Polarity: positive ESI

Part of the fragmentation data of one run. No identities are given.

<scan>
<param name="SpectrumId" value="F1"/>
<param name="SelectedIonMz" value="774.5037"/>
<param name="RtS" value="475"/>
<productMz>89.0585 133.0844 144.0774 177.1091 730.4833 763.5136 771.5151 772.0237 772.5242 774.5028</productMz>
<RelativeIntensity>2 1 1 2 1 1 3 12 37 100</RelativeIntensity>
</scan>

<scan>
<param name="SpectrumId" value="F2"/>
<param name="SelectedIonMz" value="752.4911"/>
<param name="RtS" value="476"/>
<productMz>89.0600 133.0867 175.1328 177.1117 233.1772 749.5056 750.0129 750.5114 752.4902</productMz>
<RelativeIntensity>2 2 2 2 2 2 14 47 100</RelativeIntensity>
</scan>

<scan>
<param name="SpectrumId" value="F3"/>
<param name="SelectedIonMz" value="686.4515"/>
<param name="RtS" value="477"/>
<productMz>89.0599 115.0749 117.0906 133.0853 155.0990 177.1113 185.1156 186.1224 188.1040 199.1248 214.1368 221.1382 243.1544 265.1628 341.3394 385.3659 387.2334 549.3187 653.4460 675.4611 675.9604 676.4653 683.9724 684.4734 686.4506</productMz>
<RelativeIntensity>2 1 1 3 1 3 1 1 1 1 1 2 1 1 1 1 1 1 1 2 2 1 13 10 100</RelativeIntensity>
</scan>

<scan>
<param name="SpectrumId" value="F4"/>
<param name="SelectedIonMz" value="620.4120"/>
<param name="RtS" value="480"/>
<productMz>89.0596 117.0900 133.0852 155.0988 177.1119 188.1032 199.1245 210.1161 221.1363 243.1516 245.9366 246.9196 254.1419 287.9459 331.9537 393.9698 413.9779 455.9856 475.9911 477.9904 540.0046 558.0175 609.4197 609.9241 610.4212 617.9328 618.4353 620.4111</productMz>
<RelativeIntensity>2 1 3 1 3 1 1 1 1 1 1 1 1 1 1 1 1 1 1 1 2 1 3 2 1 7 5 100</RelativeIntensity>
</scan>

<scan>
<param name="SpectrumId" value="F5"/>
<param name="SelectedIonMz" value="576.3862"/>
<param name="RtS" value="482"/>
<productMz>85.1022 89.0597 102.0676 124.0793 133.0849 144.0768 155.0974 177.1121 188.1036 199.1239 210.1158 221.1379 232.1297 243.1496 254.1450 265.1656 439.2484 565.3937 565.8945 566.3983 569.3158 573.9041 574.4072 576.3850</productMz>
<RelativeIntensity>1 5 1 1 4 1 1 5 1 1 1 2 1 1 1 1 1 2 2 1 1 3 2 100</RelativeIntensity>
</scan>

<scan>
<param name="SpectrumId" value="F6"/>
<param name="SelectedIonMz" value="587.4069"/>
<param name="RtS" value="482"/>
<productMz>85.1026 87.0422 89.0594 117.0881 133.0854 144.0776 166.0898 177.1095 188.1016 210.1162 221.1352 232.1281 254.1421 265.1617 276.1607 314.2444 333.1872 336.2592 358.2661 377.2110 421.2415 461.2676 461.7695 583.8729 584.3782 584.8755 585.3798 587.4072</productMz>
<RelativeIntensity>15 14 82 11 78 24 41 23 55 35 15 34 44 11 12 10 13 15 16 12 16 38 12 46 100 39 21 35</RelativeIntensity>
</scan>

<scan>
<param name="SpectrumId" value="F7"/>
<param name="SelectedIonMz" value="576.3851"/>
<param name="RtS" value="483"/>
<productMz>89.0596 97.1002 133.0868 155.0990 166.0889 177.1117 188.1036 210.1166 221.1375 232.1315 254.1414 439.2488 439.7587 543.3818 543.8834 565.3911 565.8967 566.3912 569.3103 573.9061 574.4037 576.3845</productMz>
<RelativeIntensity>3 1 2 1 1 3 1 1 1 1 1 1 1 1 1 3 1 1 1 2 2 100</RelativeIntensity>
</scan>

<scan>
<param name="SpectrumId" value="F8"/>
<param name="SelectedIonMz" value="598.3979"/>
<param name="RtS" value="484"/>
<productMz>89.0596 133.0853 166.0871 177.1118 199.1258 210.1154 221.1407 232.1296 336.2565 587.4064 587.9108 588.4125 595.9211 596.4222 598.3980</productMz>
<RelativeIntensity>2 2 1 2 1 1 1 1 1 2 2 1 3 3 100</RelativeIntensity>
</scan>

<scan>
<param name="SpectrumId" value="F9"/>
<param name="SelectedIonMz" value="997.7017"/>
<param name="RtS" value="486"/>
<productMz>89.0594 993.7443 994.7394 997.7005</productMz>
<RelativeIntensity>1 2 1 100</RelativeIntensity>
</scan>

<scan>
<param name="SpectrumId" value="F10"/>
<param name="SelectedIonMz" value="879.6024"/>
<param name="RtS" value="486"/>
<productMz>117.0907 175.1324 439.3557 440.3603 451.3344 821.5929 822.5976 823.6200 824.5980 875.0934 875.5980 876.0950 876.6011 879.6030</productMz>
<RelativeIntensity>1 1 2 1 1 9 3 1 1 1 5 2 2 100</RelativeIntensity>
</scan>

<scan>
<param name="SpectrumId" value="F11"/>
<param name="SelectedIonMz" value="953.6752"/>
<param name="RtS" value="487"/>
<productMz>949.7224 953.6750</productMz>
<RelativeIntensity>2 100</RelativeIntensity>
</scan>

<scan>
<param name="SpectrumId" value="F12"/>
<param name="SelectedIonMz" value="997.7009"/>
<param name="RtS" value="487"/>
<productMz>993.7427 994.7537 995.6923 997.7011</productMz>
<RelativeIntensity>2 1 1 100</RelativeIntensity>
</scan>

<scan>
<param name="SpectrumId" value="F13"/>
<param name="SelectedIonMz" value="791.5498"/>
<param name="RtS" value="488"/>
<productMz>99.0816 115.0749 117.0914 157.1235 175.1310 185.1105 186.1233 233.1722 244.1636 255.1555 387.2391 389.2518 651.4345 733.5414 734.5436 735.5496 787.5403 788.5471 789.5707 791.5510</productMz>
<RelativeIntensity>1 1 1 1 2 1 1 1 1 1 1 1 1 8 4 1 1 1 1 100</RelativeIntensity>
</scan>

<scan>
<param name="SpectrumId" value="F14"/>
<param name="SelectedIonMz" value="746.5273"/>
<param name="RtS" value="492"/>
<productMz>81.0312 99.0798 101.0969 115.0753 117.0901 157.1033 157.1215 175.1318 185.1164 186.1236 214.1368 215.1435 233.1740 244.1668 273.1854 302.2069 331.2256 389.2549 445.2774 447.2932 503.3207 505.3344 563.3753 621.4218 677.4440 679.4601 737.4999 738.5049</productMz>
<RelativeIntensity>20 33 24 50 62 26 23 48 32 89 22 100 36 76 65 43 30 44 28 48 22 64 55 42 22 38 32 21</RelativeIntensity>
</scan>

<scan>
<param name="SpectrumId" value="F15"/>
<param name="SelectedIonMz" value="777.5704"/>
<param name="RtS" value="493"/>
<productMz>773.6208 777.5699</productMz>
<RelativeIntensity>1 100</RelativeIntensity>
</scan>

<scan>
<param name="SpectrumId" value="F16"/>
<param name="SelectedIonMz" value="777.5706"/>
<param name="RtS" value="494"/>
<productMz>773.6169 777.5704</productMz>
<RelativeIntensity>1 100</RelativeIntensity>
</scan>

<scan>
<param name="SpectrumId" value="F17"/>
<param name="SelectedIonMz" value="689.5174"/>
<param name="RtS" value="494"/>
<productMz>689.5175</productMz>
<RelativeIntensity>100</RelativeIntensity>
</scan>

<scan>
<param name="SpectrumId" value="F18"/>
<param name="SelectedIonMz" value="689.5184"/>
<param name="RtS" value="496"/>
<productMz>688.4510 689.5181</productMz>
<RelativeIntensity>1 100</RelativeIntensity>
</scan>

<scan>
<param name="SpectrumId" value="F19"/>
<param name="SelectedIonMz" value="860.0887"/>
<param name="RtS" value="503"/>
<productMz>87.0452 99.0804 101.0952 103.0764 115.0745 117.0899 146.1096 157.1209 175.1322 212.1510 233.1715 291.2126 389.2427 411.3615 425.3574 429.3724 430.3756 431.3788 447.2918 621.4131 709.4752 795.5522 856.5983 857.1106 857.6006 858.1042 858.5760 860.0889</productMz>
<RelativeIntensity>1 2 1 1 1 4 1 2 2 1 1 1 1 1 1 22 8 1 1 1 1 1 1 5 3 2 11 100</RelativeIntensity>
</scan>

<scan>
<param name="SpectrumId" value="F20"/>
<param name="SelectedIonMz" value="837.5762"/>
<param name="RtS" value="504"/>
<productMz>99.0811 101.0969 108.0845 115.0770 117.0904 157.1204 166.1261 175.1330 204.1498 205.1516 219.1597 231.1596 233.1737 248.1808 262.2010 273.1852 291.2191 320.2376 425.3594 505.3369 549.3661 621.4136 833.5829 834.5362 834.5721 835.0898 835.6017 837.5732</productMz>
<RelativeIntensity>2 1 2 1 3 1 1 4 1 1 1 1 3 1 1 2 3 1 1 1 1 1 1 1 1 5 7 100</RelativeIntensity>
</scan>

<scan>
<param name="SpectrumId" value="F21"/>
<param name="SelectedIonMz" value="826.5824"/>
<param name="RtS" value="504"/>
<productMz>99.0808 115.0736 117.0898 157.1213 175.1324 186.1223 215.1448 244.1664 266.1799 273.1852 295.2027 302.2098 331.2237 375.2396 389.2519 447.2905 491.3185 503.3222 505.3379 563.3720 621.4175 665.4444 723.4902 737.5038 781.5306 822.5466 823.0581 823.5527</productMz>
<RelativeIntensity>31 32 79 47 57 67 60 67 29 79 33 31 46 32 38 81 34 31 62 45 51 36 30 30 31 52 100 59</RelativeIntensity>
</scan>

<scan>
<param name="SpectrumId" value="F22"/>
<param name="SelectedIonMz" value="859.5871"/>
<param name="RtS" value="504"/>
<productMz>101.0948 115.0777 117.0890 137.1064 157.1208 175.1321 195.1477 215.1456 233.1774 244.1568 273.1832 387.2821 389.2651 411.3614 429.3681 430.3749 431.3796 549.3546 619.4073 621.4191 677.4415 787.0441 827.0851 856.1044 856.6108 857.1122 857.6037 859.5878</productMz>
<RelativeIntensity>1 1 2 1 1 3 1 1 2 2 2 1 1 1 18 7 1 1 1 1 1 1 1 1 1 3 4 100</RelativeIntensity>
</scan>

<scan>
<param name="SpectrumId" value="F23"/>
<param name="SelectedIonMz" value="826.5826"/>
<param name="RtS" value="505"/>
<productMz>99.0816 101.0967 115.0749 117.0919 175.1311 179.1173 186.1228 215.1455 233.1735 237.1585 244.1653 266.1779 273.1864 302.2086 389.2582 447.2960 491.3173 505.3350 563.3751 621.4176 665.4443 679.4619 723.4844 737.4957 795.5432 822.5538 823.0510 823.5530</productMz>
<RelativeIntensity>47 31 36 80 50 31 36 63 39 53 95 28 39 53 40 67 39 66 55 39 43 31 40 33 32 50 100 63</RelativeIntensity>
</scan>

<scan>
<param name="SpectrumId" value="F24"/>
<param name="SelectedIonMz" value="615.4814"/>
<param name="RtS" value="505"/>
<productMz>87.0443 99.0797 101.0780 108.0856 117.0894 147.0984 157.1214 170.1154 175.1335 233.1726 243.9419 244.1378 245.9346 247.9274 336.1933 349.9009 389.2662 433.2752 526.3015 596.7261 611.9321 612.4270 612.5020 612.9139 613.2028 613.4170 613.4658 615.4813</productMz>
<RelativeIntensity>1 1 1 1 2 1 1 1 2 1 1 1 1 1 1 1 1 1 1 1 3 2 1 2 1 1 2 100</RelativeIntensity>
</scan>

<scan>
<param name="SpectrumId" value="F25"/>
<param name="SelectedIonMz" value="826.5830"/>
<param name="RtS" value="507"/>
<productMz>81.0306 99.0794 115.0747 117.0903 157.1217 175.1311 179.1154 186.1218 215.1448 233.1748 244.1641 266.1787 273.1858 295.1993 302.2062 389.2518 445.2774 447.2950 505.3307 563.3745 607.4051 621.4180 679.4575 723.4938 781.5317 822.5512 823.0486 823.5494</productMz>
<RelativeIntensity>28 63 48 88 30 57 29 41 72 62 72 44 100 45 52 49 37 53 41 62 35 52 45 40 36 29 52 48</RelativeIntensity>
</scan>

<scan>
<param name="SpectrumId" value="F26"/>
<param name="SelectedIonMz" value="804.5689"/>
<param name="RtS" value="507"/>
<productMz>99.0822 101.0973 117.0892 157.1028 157.1203 159.1364 175.1315 186.1243 206.1400 215.1432 233.1726 244.1662 273.1858 302.2104 331.2227 389.2520 390.2538 447.2912 505.3351 561.3595 563.3792 621.4194 679.4578 737.5012 738.5014 795.5431 796.5448 801.5384</productMz>
<RelativeIntensity>32 32 98 30 31 38 44 59 32 49 33 76 92 66 44 67 30 99 77 32 100 83 86 78 30 43 36 28</RelativeIntensity>
</scan>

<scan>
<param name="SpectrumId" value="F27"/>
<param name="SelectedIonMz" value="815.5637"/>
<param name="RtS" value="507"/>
<productMz>99.0789 101.0949 108.0863 115.0748 117.0906 137.1062 157.1218 166.1275 175.1310 186.1241 195.1459 197.1457 204.1536 226.1653 233.1731 255.1829 262.1974 273.1862 284.2063 291.2149 349.2588 407.2964 429.3107 505.3420 737.4991 813.0844 813.5828 815.5597</productMz>
<RelativeIntensity>2 1 2 2 5 2 3 2 6 1 1 1 2 2 4 1 2 1 1 3 2 1 1 1 1 4 5 100</RelativeIntensity>
</scan>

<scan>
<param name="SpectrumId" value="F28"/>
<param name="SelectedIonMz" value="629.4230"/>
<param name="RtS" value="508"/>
<productMz>87.0448 99.0782 108.0855 117.0891 133.0828 137.1058 156.0943 166.1282 175.1317 185.1204 186.1215 195.1509 209.0795 215.1461 233.1756 253.1668 390.2461 435.2688 445.2704 447.2857 505.3325 506.3407 561.3751 563.3807 626.4354 627.4604 627.9131 629.4177</productMz>
<RelativeIntensity>5 6 4 6 3 9 3 6 7 2 6 3 3 3 6 3 4 4 3 3 5 3 2 3 3 4 5 100</RelativeIntensity>
</scan>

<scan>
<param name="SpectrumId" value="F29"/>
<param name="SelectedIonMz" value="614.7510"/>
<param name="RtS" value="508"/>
<productMz>79.0648 81.0312 99.0767 108.0855 115.0756 117.0901 118.0892 137.1041 166.1253 175.1311 186.1234 215.1450 233.1750 247.8291 273.1783 389.2524 391.2306 445.2778 447.2919 505.3058 505.3353 507.3130 611.4279 611.4798 611.9267 612.4282 612.9197 614.7427</productMz>
<RelativeIntensity>3 4 3 11 4 9 3 5 7 10 4 4 8 3 3 3 3 4 3 4 4 3 16 3 27 12 3 100</RelativeIntensity>
</scan>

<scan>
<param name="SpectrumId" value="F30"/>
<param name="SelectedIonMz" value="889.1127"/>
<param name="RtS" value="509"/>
<productMz>89.0607 99.0808 101.0950 108.0864 115.0730 117.0898 175.1319 204.1536 224.1688 233.1814 237.1538 255.1866 262.1919 291.2133 291.7209 349.2547 815.5516 816.0700 836.5483 837.0728 878.1169 885.6403 886.1237 886.6321 887.1014 887.1504 887.6070 889.1071</productMz>
<RelativeIntensity>3 4 4 3 4 5 4 3 2 5 2 3 2 4 3 2 2 4 2 2 2 2 4 9 2 2 10 100</RelativeIntensity>
</scan>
